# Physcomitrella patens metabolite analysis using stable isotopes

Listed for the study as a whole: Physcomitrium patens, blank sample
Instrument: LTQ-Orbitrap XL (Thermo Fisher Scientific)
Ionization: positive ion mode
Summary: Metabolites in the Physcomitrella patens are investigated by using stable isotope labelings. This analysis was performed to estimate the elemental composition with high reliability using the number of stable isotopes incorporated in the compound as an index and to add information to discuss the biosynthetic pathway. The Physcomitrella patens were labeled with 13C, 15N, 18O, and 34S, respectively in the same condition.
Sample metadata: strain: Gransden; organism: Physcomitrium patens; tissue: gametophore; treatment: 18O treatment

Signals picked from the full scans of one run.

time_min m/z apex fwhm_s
5.51 133.060 1.1e7 10
5.51 122.071 6.5e5 8
5.51 261.037 5.6e5 14
5.51 298.993 4.2e5 8
5.51 106.050 3.8e5 5
5.51 144.048 3.6e5 8
5.51 266.110 3.2e5 10
5.54 203.103 6.1e5 10
5.54 243.026 2.7e5 14
5.54 265.119 2.0e5 10
5.54 278.064 1.9e5 7
5.54 336.070 1.6e5 10
5.54 525.142 1.5e5 8
5.57 142.026 9.3e5 7
5.57 402.056 2.7e5 7
5.57 247.069 1.6e5 9
5.60 133.060 9.2e6 12
5.60 106.050 8.5e6 11
5.60 366.080 1.7e6 9
5.60 211.092 3.9e5 7
5.60 238.103 3.4e5 7
5.60 274.080 2.9e5 7
5.60 144.618 1.9e5 9
5.63 133.061 9.8e6 11
5.63 106.050 7.5e6 9
5.63 393.090 1.1e6 9
5.63 266.160 8.2e5 9
5.63 134.044 3.8e5 5
5.63 396.090 1.7e5 7
5.66 204.027 2.3e5 7
5.69 104.107 2.1e6 12
5.69 196.961 8.8e5 12
5.69 140.011 7.2e5 13
5.69 116.034 4.0e5 5
5.69 394.075 3.8e5 9
5.69 279.048 2.6e5 7
5.69 294.938 2.0e5 8
5.71 134.045 6.7e6 10
5.71 130.050 4.8e6 6
5.71 147.073 4.1e5 12
5.71 407.106 3.2e5 8
5.71 232.022 2.2e5 8
5.74 147.076 3.4e7 8
5.74 184.073 6.1e5 10
5.74 280.114 2.1e5 8
5.74 148.073 2.1e5 8
5.74 672.021 1.7e5 6
5.74 783.030 1.6e5 8
5.77 148.080 1.8e6 7
5.77 293.145 1.4e6 8
5.77 489.099 7.9e5 8
5.77 587.076 4.0e5 8
5.77 685.053 3.2e5 8
5.77 733.145 2.8e5 7
5.77 831.123 2.8e5 7
5.77 635.168 2.4e5 7
5.77 391.122 2.4e5 7
5.77 929.099 2.0e5 7
5.77 537.191 1.7e5 7
5.80 271.069 2.0e5 10
5.85 250.140 3.0e5 7
5.88 104.071 5.3e6 5
5.88 258.110 3.5e6 12
5.88 102.055 2.9e5 12
5.88 247.058 2.6e5 12
5.88 251.124 2.2e5 7
5.91 394.111 3.1e5 8
5.91 148.063 2.5e5 12
5.91 148.079 2.3e5 7
5.93 148.060 1.8e7 8
5.93 104.071 5.4e6 7
5.93 163.060 6.3e5 7
5.93 295.114 4.7e5 8
5.93 145.050 3.2e5 7
5.93 504.156 2.1e5 8
5.96 176.103 2.1e6 8
5.96 152.584 5.9e5 7
5.96 328.124 5.5e5 10
5.96 261.037 5.2e5 16
5.96 159.076 2.9e5 8
5.99 262.103 2.9e6 10
5.99 198.097 1.0e6 7
5.99 279.048 5.5e5 14
5.99 414.046 3.2e5 12
5.99 298.062 2.1e5 12
6.02 163.060 8.3e5 7
6.02 343.124 4.9e5 13
6.02 388.094 2.9e5 9
6.02 242.616 2.7e5 9
6.02 219.027 2.1e5 14
6.02 459.111 2.0e5 10
6.02 385.092 2.0e5 14
6.05 152.584 3.7e6 9
6.05 304.162 2.1e6 11
6.05 129.582 3.3e5 9
6.05 144.071 2.5e5 9
6.05 417.160 1.9e5 9
6.08 490.177 5.8e5 10
6.08 323.643 3.7e5 7
6.08 434.187 1.7e5 9
6.11 360.150 3.7e6 10
6.11 441.101 4.2e5 10
6.11 381.079 3.7e5 10
6.11 263.087 2.7e5 10
6.11 180.087 1.9e5 11
6.11 256.103 1.6e5 12
6.14 685.240 1.0e6 8
6.14 134.056 6.9e5 6
6.14 702.266 4.6e5 8
6.14 477.156 3.2e5 8
6.14 204.087 2.9e5 15
6.14 117.030 2.9e5 11
6.14 265.092 2.0e5 10
6.18 519.178 4.7e6 9
6.18 695.233 6.2e5 7
6.18 861.294 3.5e5 9
6.22 177.062 1.0e7 11
6.22 353.116 2.0e6 9
6.22 215.018 2.8e5 11
6.22 427.095 2.5e5 9
6.26 191.103 1.2e6 11
6.26 857.286 3.2e5 9
6.29 681.231 4.0e6 9
6.29 695.272 1.9e5 9
6.29 603.153 1.7e5 11
6.33 325.113 1.3e7 16
6.33 522.203 5.6e6 9
6.33 649.219 2.5e6 9
6.33 1026.373 1.9e6 9
6.33 829.282 1.6e6 9
6.33 1009.346 1.1e6 9
6.33 487.166 1.0e6 14
6.33 543.132 4.9e5 11
6.33 127.039 3.9e5 9
6.33 811.272 2.7e5 9
6.37 505.176 2.5e6 16
6.37 864.319 1.7e6 9
6.37 1206.436 4.8e5 7
6.37 255.107 4.4e5 9
6.37 259.081 3.3e5 18
6.37 134.081 2.5e5 9
6.37 272.134 2.3e5 9
6.37 866.324 2.1e5 9
6.37 1023.348 2.0e5 16
6.41 276.119 1.5e6 11
6.41 847.293 5.3e5 15
6.41 618.235 3.8e5 9
6.41 1189.409 3.0e5 11
6.44 145.050 1.1e6 18
6.44 116.071 1.0e6 9
6.44 289.092 8.8e5 20
6.44 127.039 5.6e5 11
6.44 286.092 4.8e5 9
6.44 388.181 4.6e5 11
6.44 204.087 3.4e5 13
6.44 307.102 2.7e5 15
6.44 1117.387 2.1e5 9
6.44 458.187 2.1e5 9
6.44 1027.858 1.6e5 9
6.48 360.150 8.9e6 17
6.48 343.123 4.1e6 13
6.48 685.240 2.8e6 13
6.48 702.266 2.6e6 15
6.48 1044.383 1.8e6 13
6.48 523.187 1.7e6 13
6.48 163.060 1.7e6 15
6.48 1027.356 1.3e6 9
6.48 159.051 1.3e6 13
6.48 361.134 8.1e5 13
6.48 339.115 6.9e5 13
6.48 1106.378 5.4e5 9
6.48 1185.400 5.3e5 9
6.48 381.079 4.0e5 19
6.48 1386.499 3.7e5 13
6.48 1369.472 3.6e5 9
6.48 321.104 3.0e5 11
6.48 1114.892 2.7e5 9
6.48 843.284 2.2e5 13
6.48 501.168 2.1e5 13
6.52 311.127 2.5e5 11
6.55 354.108 8.9e5 8
6.55 376.127 7.6e5 10
6.55 358.117 3.4e5 10
6.59 196.064 1.5e7 10
6.59 391.120 8.7e6 8
6.59 555.207 3.1e6 8
6.59 213.090 2.2e6 11
6.59 897.323 1.7e6 8
6.59 586.177 1.3e6 8
6.59 241.122 1.1e6 13
6.59 538.180 7.9e5 13
6.59 1239.440 2.4e5 8
6.59 733.237 2.2e5 8
6.59 750.263 1.6e5 8
6.62 667.229 1.7e6 13
6.62 862.286 4.7e5 9
6.62 1026.373 4.2e5 11
6.62 879.313 3.3e5 9
6.62 738.151 1.9e5 9
6.62 391.145 1.6e5 11
